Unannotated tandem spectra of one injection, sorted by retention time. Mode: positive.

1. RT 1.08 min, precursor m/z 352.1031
BEGIN PEAKS
[108.045,27]
[109.048,5]
[148.076,10]
[158.059,2]
[176.070,100]
[177.073,16]
[178.089,4]
END PEAKS

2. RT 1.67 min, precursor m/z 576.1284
BEGIN PEAKS
[105.033,17]
[174.022,40]
[192.033,43]
[210.044,30]
[218.013,95]
[228.056,14]
[236.023,99]
[254.033,94]
[272.045,15]
[309.090,22]
[327.102,45]
[345.111,25]
[353.080,16]
[371.090,12]
[397.070,100]
[398.075,20]
[415.081,83]
[416.084,19]
END PEAKS

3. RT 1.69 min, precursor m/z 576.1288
BEGIN PEAKS
[174.023,37]
[192.034,50]
[210.044,35]
[218.013,86]
[219.017,13]
[236.023,100]
[237.027,11]
[254.033,87]
[272.045,14]
[309.091,17]
[327.102,40]
[345.113,23]
[353.083,11]
[371.091,12]
[397.071,96]
[398.076,20]
[415.081,85]
[416.083,13]
END PEAKS

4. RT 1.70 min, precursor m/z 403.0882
BEGIN PEAKS
[105.032,12]
[174.023,5]
[224.029,100]
[225.032,18]
[282.066,5]
END PEAKS

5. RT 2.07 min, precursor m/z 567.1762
BEGIN PEAKS
[173.028,4]
[174.023,5]
[188.039,5]
[192.035,6]
[259.075,100]
[260.077,22]
[277.086,39]
[278.087,8]
[279.083,4]
[287.109,4]
[303.065,7]
[309.080,17]
[344.124,7]
[395.125,4]
[449.127,4]
[479.203,6]
[523.183,4]
[567.184,10]
END PEAKS

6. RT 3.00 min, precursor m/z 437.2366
BEGIN PEAKS
[110.070,7]
[120.080,4]
[136.088,6]
[138.051,5]
[220.111,5]
[235.154,6]
[259.111,6]
[260.128,12]
[261.074,8]
[262.108,5]
[263.098,4]
[437.237,100]
END PEAKS

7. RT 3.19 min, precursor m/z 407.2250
BEGIN PEAKS
[137.060,11]
[231.064,5]
[231.115,5]
[232.096,3]
[407.225,100]
END PEAKS

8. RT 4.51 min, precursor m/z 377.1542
BEGIN PEAKS
[104.991,16]
[116.991,5]
[118.971,14]
[132.986,6]
[148.983,5]
[157.005,6]
[159.003,4]
[165.013,4]
[175.000,4]
[178.994,6]
[202.995,6]
[220.999,4]
[239.018,7]
[259.126,4]
[377.154,100]
END PEAKS

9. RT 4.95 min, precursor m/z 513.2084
BEGIN PEAKS
[161.131,7]
[175.149,6]
[189.127,6]
[199.021,13]
[215.180,9]
[217.031,44]
[217.160,7]
[241.193,7]
[255.212,12]
[271.238,6]
[281.227,39]
[282.229,9]
[299.237,100]
[300.241,23]
[317.247,32]
[318.247,7]
[335.257,6]
[339.198,15]
END PEAKS

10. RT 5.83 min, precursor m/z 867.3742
BEGIN PEAKS
[437.194,4]
[438.196,4]
[453.099,4]
[453.168,100]
[454.170,32]
[455.157,10]
END PEAKS

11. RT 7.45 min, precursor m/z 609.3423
BEGIN PEAKS
[607.326,13]
[609.340,100]
END PEAKS

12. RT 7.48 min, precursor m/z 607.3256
BEGIN PEAKS
[607.324,100]
END PEAKS

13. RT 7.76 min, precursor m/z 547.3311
BEGIN PEAKS
[263.046,5]
[319.111,22]
[320.116,7]
[375.172,100]
[376.173,23]
[377.172,5]
[431.231,22]
[432.239,17]
[487.295,10]
[488.296,5]
[509.277,21]
[510.273,5]
END PEAKS

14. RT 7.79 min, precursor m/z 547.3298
BEGIN PEAKS
[263.048,9]
[319.110,36]
[320.113,4]
[375.173,100]
[376.174,35]
[431.233,33]
[432.239,8]
[453.213,4]
[487.299,13]
[488.307,4]
[509.279,16]
END PEAKS

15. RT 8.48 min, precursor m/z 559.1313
BEGIN PEAKS
[80.947,2]
[559.131,100]
END PEAKS

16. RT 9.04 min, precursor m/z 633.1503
BEGIN PEAKS
[184.887,2]
[633.149,100]
END PEAKS

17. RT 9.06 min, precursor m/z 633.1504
BEGIN PEAKS
[184.891,1]
[633.150,100]
END PEAKS

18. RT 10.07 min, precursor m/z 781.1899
BEGIN PEAKS
[781.190,100]
END PEAKS

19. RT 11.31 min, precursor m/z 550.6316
BEGIN PEAKS
[80.950,4]
[550.629,100]
END PEAKS

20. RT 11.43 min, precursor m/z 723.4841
BEGIN PEAKS
[495.269,12]
[496.269,4]
[551.329,14]
[552.332,6]
[553.327,1]
[607.391,14]
[608.393,5]
[609.408,1]
[663.453,10]
[664.458,5]
[685.320,1]
[685.435,100]
[686.441,29]
[687.444,5]
END PEAKS

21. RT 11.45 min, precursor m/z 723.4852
BEGIN PEAKS
[383.142,1]
[439.201,3]
[495.266,14]
[496.270,6]
[551.330,16]
[552.332,5]
[607.391,10]
[608.397,3]
[609.396,2]
[663.447,8]
[664.460,3]
[685.269,1]
[685.348,3]
[685.436,100]
[686.440,28]
[687.444,3]
[703.443,1]
END PEAKS

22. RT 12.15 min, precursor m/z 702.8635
BEGIN PEAKS
[158.963,36]
[226.952,100]
[227.954,6]
[362.850,5]
[362.926,10]
[430.911,7]
[644.010,11]
END PEAKS

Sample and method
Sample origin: Homo sapiens
Acquired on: maXis
Sample: treatment: after probiotic supplement; method: C18 RP-UHPLC, positive, Bruker maXis Impact; clinical group: pregnant; material: urine
Project: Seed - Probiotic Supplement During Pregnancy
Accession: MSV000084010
